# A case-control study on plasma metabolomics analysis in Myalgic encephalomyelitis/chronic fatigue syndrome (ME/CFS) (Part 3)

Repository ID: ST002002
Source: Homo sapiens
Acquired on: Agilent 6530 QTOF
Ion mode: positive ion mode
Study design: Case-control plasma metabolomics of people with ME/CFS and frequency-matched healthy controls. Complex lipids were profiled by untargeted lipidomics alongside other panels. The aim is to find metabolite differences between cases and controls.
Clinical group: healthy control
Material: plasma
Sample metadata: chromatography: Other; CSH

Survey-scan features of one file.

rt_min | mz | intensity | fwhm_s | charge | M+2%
9.63 | 159.027 | 2.6e3 | 6 | - | -
9.63 | 592.948 | 2.3e3 | 8 | - | -
9.64 | 945.774 | 9.1e3 | 6 | - | -
9.64 | 926.777 | 6.0e3 | 4 | - | -
9.64 | 136.066 | 3.3e3 | 2 | - | -
9.64 | 778.608 | 2.8e3 | 5 | - | -
9.64 | 963.814 | 2.3e3 | 7 | - | -
9.65 | 899.715 | 9.0e3 | 6 | - | -
9.65 | 950.810 | 4.7e3 | 7 | 1 | -
9.65 | 194.121 | 2.9e3 | 4 | - | -
9.65 | 536.913 | 2.4e3 | 22 | - | -
9.65 | 1202.332 | 8.1e3 | 5 | - | -
9.66 | 1203.332 | 9.8e3 | 5 | 1 | -
9.66 | 936.799 | 3.8e3 | 12 | 1 | -
9.66 | 258.097 | 2.7e3 | 6 | - | -
9.66 | 230.140 | 2.7e3 | 3 | - | -
9.67 | 900.783 | 1.1e4 | 11 | - | -
9.67 | 886.784 | 8.0e3 | 7 | 1 | -
9.67 | 548.924 | 3.0e3 | 10 | - | -
9.67 | 134.099 | 2.8e3 | 10 | - | -
9.67 | 200.075 | 2.4e3 | 22 | - | -
9.67 | 932.804 | 2.4e3 | 6 | - | -
9.68 | 926.795 | 8.1e3 | 3 | - | -
9.68 | 206.092 | 3.8e3 | 7 | - | -
9.68 | 1040.864 | 3.0e3 | 8 | 1 | 52
9.68 | 1015.844 | 2.8e3 | 6 | - | -
9.68 | 390.285 | 2.5e3 | 17 | - | -
9.69 | 302.146 | 3.7e3 | 4 | - | -
9.69 | 851.722 | 3.3e3 | 4 | - | -
9.69 | 865.669 | 2.7e3 | 7 | - | -
9.69 | 281.166 | 2.5e3 | 8 | - | -
9.70 | 745.666 | 5.3e3 | 2 | - | -
9.70 | 884.765 | 2.4e3 | 7 | - | -
9.70 | 730.649 | 1.0e4 | 8 | - | -
9.70 | 982.859 | 2.9e3 | 1 | - | -
9.70 | 435.317 | 2.6e3 | 5 | - | -
9.70 | 973.800 | 2.6e3 | 7 | - | -
9.71 | 709.528 | 3.9e3 | 7 | - | -
9.71 | 520.887 | 3.5e3 | 25 | - | -
9.71 | 891.687 | 2.9e3 | 10 | - | -
9.72 | 426.204 | 3.4e3 | 11 | - | -
9.72 | 781.707 | 3.2e3 | 7 | - | -
9.72 | 198.860 | 2.6e3 | 5 | - | -
9.72 | 748.037 | 2.4e3 | 7 | - | -
9.73 | 744.665 | 9.3e3 | 8 | - | -
9.73 | 731.652 | 5.7e3 | 7 | 1 | -
9.73 | 746.671 | 3.1e3 | 7 | - | -
9.73 | 368.272 | 2.7e3 | 17 | - | -
9.74 | 275.276 | 3.4e3 | 26 | - | -
9.74 | 754.699 | 2.9e3 | 7 | - | -
9.75 | 808.747 | 4.5e3 | 6 | 1 | -
9.75 | 924.016 | 3.0e3 | 27 | - | -
9.75 | 780.710 | 4.6e3 | 9 | - | -
9.75 | 710.538 | 2.4e3 | 6 | - | -
9.76 | 883.755 | 4.2e3 | 13 | - | -
9.76 | 258.101 | 3.2e3 | 14 | - | -
9.76 | 178.123 | 2.7e3 | 4 | - | -
9.76 | 809.748 | 2.5e3 | 7 | - | -
9.77 | 806.722 | 9.5e3 | 9 | 1 | -
9.77 | 882.755 | 7.1e3 | 10 | 1 | -
9.77 | 780.702 | 5.8e3 | 8 | - | -
9.77 | 671.575 | 4.7e3 | 6 | 1 | -
9.77 | 695.566 | 4.2e3 | 6 | - | -
9.77 | 958.845 | 3.5e3 | 8 | 1 | -
9.77 | 911.781 | 2.7e3 | 11 | - | -
9.78 | 908.775 | 6.5e3 | 4 | - | -
9.78 | 957.856 | 3.7e3 | 13 | - | -
9.78 | 254.243 | 3.4e3 | 5 | - | -
9.78 | 533.905 | 2.7e3 | 42 | 1 | -
9.78 | 891.814 | 2.7e3 | 5 | - | -
9.78 | 388.260 | 2.4e3 | 4 | - | -
9.78 | 196.864 | 2.4e3 | 14 | - | -
9.79 | 912.797 | 1.0e4 | 13 | - | -
9.79 | 751.565 | 7.1e3 | 6 | - | -
9.79 | 300.289 | 4.1e3 | 14 | - | -
9.79 | 984.858 | 3.1e3 | 7 | 1 | -
9.79 | 911.764 | 2.7e3 | 5 | - | -
9.79 | 283.261 | 2.6e3 | 6 | - | -
9.80 | 902.776 | 1.1e4 | 2 | - | -
9.80 | 927.806 | 9.0e3 | 10 | - | -
9.80 | 976.831 | 6.4e3 | 6 | - | -
9.80 | 904.800 | 2.5e3 | 3 | - | -
9.80 | 962.813 | 6.0e3 | 6 | 1 | -
9.80 | 368.267 | 3.9e3 | 6 | - | -
9.80 | 970.808 | 3.6e3 | 6 | - | -
9.80 | 520.884 | 2.6e3 | 27 | - | -
9.80 | 778.598 | 2.6e3 | 4 | - | -
9.80 | 548.923 | 2.5e3 | 5 | - | -
9.81 | 228.105 | 6.0e3 | 13 | - | -
9.81 | 913.802 | 6.0e3 | 14 | - | -
9.81 | 300.150 | 4.1e3 | 6 | - | -
9.81 | 963.814 | 3.5e3 | 4 | - | -
9.81 | 136.063 | 3.2e3 | 7 | - | -
9.81 | 323.196 | 2.8e3 | 2 | - | -
9.81 | 808.734 | 2.6e3 | 2 | - | -
9.81 | 924.004 | 2.4e3 | 4 | - | -
9.82 | 977.833 | 5.8e3 | 6 | - | -
9.82 | 765.578 | 5.2e3 | 57 | - | -
9.82 | 300.285 | 3.8e3 | 3 | - | -
9.82 | 1002.848 | 2.8e3 | 9 | - | -
9.83 | 951.751 | 7.2e3 | 7 | - | -
9.83 | 178.119 | 2.7e3 | 4 | - | -
9.84 | 592.955 | 3.2e3 | 19 | - | -
9.84 | 988.836 | 2.4e3 | 8 | 1 | -
9.85 | 1030.877 | 8.5e3 | 7 | 1 | -
9.85 | 994.873 | 3.0e3 | 8 | - | -
9.85 | 1007.873 | 2.9e3 | 5 | - | -
9.85 | 934.787 | 2.4e3 | 7 | - | -
9.85 | 973.801 | 8.5e3 | 8 | - | -
9.85 | 606.974 | 3.1e3 | 81 | - | -
9.86 | 903.810 | 5.8e3 | 5 | 1 | -
9.87 | 902.788 | 8.3e3 | 5 | - | -
9.87 | 927.808 | 6.0e3 | 3 | - | -
9.87 | 238.211 | 4.3e3 | 32 | - | -
9.87 | 252.227 | 3.8e3 | 20 | - | -
9.87 | 256.822 | 2.6e3 | 9 | - | -
9.87 | 708.664 | 2.4e3 | 5 | - | -
9.88 | 943.844 | 8.9e3 | 14 | 1 | -
9.89 | 254.823 | 2.4e3 | 13 | - | -
9.89 | 1042.877 | 2.4e3 | 4 | - | -
9.89 | 283.267 | 2.4e3 | 3 | - | -
9.90 | 735.548 | 3.3e3 | 3 | 1 | -
9.91 | 863.714 | 4.2e3 | 5 | - | -
9.91 | 205.188 | 2.4e3 | 12 | - | -
9.91 | 350.252 | 2.3e3 | 3 | - | -
9.92 | 756.665 | 8.3e3 | 6 | 1 | 23
9.92 | 849.695 | 4.3e3 | 5 | - | -
9.92 | 697.594 | 2.8e3 | 4 | - | -
9.92 | 924.014 | 2.5e3 | 5 | - | -
9.93 | 770.683 | 9.2e3 | 4 | 1 | -
9.94 | 853.801 | 4.6e3 | 5 | 1 | -
9.95 | 300.287 | 5.3e3 | 17 | - | -
9.95 | 195.123 | 4.5e3 | 42 | - | -
9.95 | 867.806 | 3.3e3 | 5 | - | -
9.95 | 302.144 | 3.3e3 | 11 | - | -
9.95 | 368.421 | 2.5e3 | 13 | - | -
9.95 | 545.934 | 2.4e3 | 3 | - | -
9.95 | 810.752 | 2.4e3 | 5 | - | -
9.95 | 393.287 | 2.3e3 | 2 | - | -
9.96 | 852.798 | 7.9e3 | 4 | - | -
9.96 | 773.666 | 3.2e3 | 5 | 1 | -
9.96 | 249.250 | 2.3e3 | 15 | - | -
9.97 | 952.826 | 1.1e4 | 8 | 1 | -
9.97 | 978.845 | 8.5e3 | 7 | - | -
9.97 | 1277.353 | 8.2e3 | 5 | 1 | 83
9.97 | 836.768 | 5.2e3 | 7 | - | -
9.97 | 566.945 | 3.6e3 | 41 | - | -
9.97 | 136.066 | 3.1e3 | 13 | - | -
9.98 | 1008.880 | 8.6e3 | 4 | - | -
9.98 | 178.122 | 3.1e3 | 9 | - | -
9.98 | 778.592 | 2.7e3 | 17 | - | -
9.99 | 908.770 | 7.3e3 | 8 | 1 | -
9.99 | 939.810 | 6.6e3 | 4 | - | -
9.99 | 706.648 | 5.0e3 | 6 | 1 | -
9.99 | 801.683 | 2.8e3 | 4 | - | -
10.00 | 1316.122 | 3.1e3 | 5 | 1 | 63
10.00 | 685.530 | 2.8e3 | 5 | 1 | -
10.00 | 494.410 | 2.5e3 | 10 | - | -
10.00 | 1276.351 | 6.8e3 | 5 | - | -
10.00 | 964.827 | 6.2e3 | 7 | 1 | -
10.00 | 153.137 | 5.4e3 | 39 | - | -
10.00 | 979.849 | 5.3e3 | 9 | - | -
10.00 | 238.211 | 3.2e3 | 12 | - | -
10.00 | 256.821 | 3.0e3 | 7 | - | -
10.01 | 267.254 | 5.2e3 | 16 | - | -
10.01 | 548.927 | 3.2e3 | 16 | - | -
10.01 | 937.796 | 3.0e3 | 7 | - | -
10.01 | 963.809 | 2.3e3 | 5 | - | -
10.02 | 862.781 | 1.0e4 | 7 | 1 | -
10.02 | 959.685 | 3.4e3 | 6 | 1 | -
10.03 | 850.765 | 9.0e3 | 6 | - | -
10.03 | 934.798 | 4.7e3 | 10 | 1 | -
10.03 | 841.671 | 3.5e3 | 2 | 1 | -
10.03 | 920.812 | 3.3e3 | 6 | - | -
10.03 | 647.576 | 3.1e3 | 8 | 1 | -
10.03 | 748.038 | 3.0e3 | 13 | - | -
10.03 | 985.709 | 2.3e3 | 4 | - | -
10.04 | 861.765 | 3.8e3 | 5 | - | -
10.04 | 1654.410 | 3.7e3 | 5 | 1 | 66
10.04 | 894.815 | 2.5e3 | 6 | - | -
10.04 | 883.655 | 2.5e3 | 5 | - | -
10.04 | 868.689 | 4.5e3 | 4 | - | -
10.04 | 910.666 | 3.7e3 | 3 | - | -
10.04 | 550.629 | 3.2e3 | 27 | - | -
10.04 | 368.275 | 3.0e3 | 6 | - | -
10.04 | 199.176 | 3.0e3 | 8 | - | -
10.06 | 933.849 | 5.0e3 | 4 | - | -
10.06 | 159.028 | 3.3e3 | 6 | - | -
10.07 | 381.284 | 4.1e3 | 43 | - | -
10.08 | 867.686 | 6.2e3 | 5 | - | -
10.08 | 1680.424 | 6.0e3 | 4 | 1 | 68
10.08 | 566.945 | 4.1e3 | 23 | - | -
10.09 | 350.251 | 3.2e3 | 7 | - | -
10.09 | 368.270 | 3.3e3 | 5 | - | -
10.10 | 275.278 | 2.9e3 | 2 | - | -
10.11 | 894.708 | 6.7e3 | 6 | - | -
10.11 | 195.123 | 4.9e3 | 8 | - | -
10.13 | 242.121 | 6.0e3 | 13 | - | -
10.13 | 252.227 | 2.6e3 | 3 | - | -
10.14 | 880.735 | 1.0e4 | 6 | 1 | -
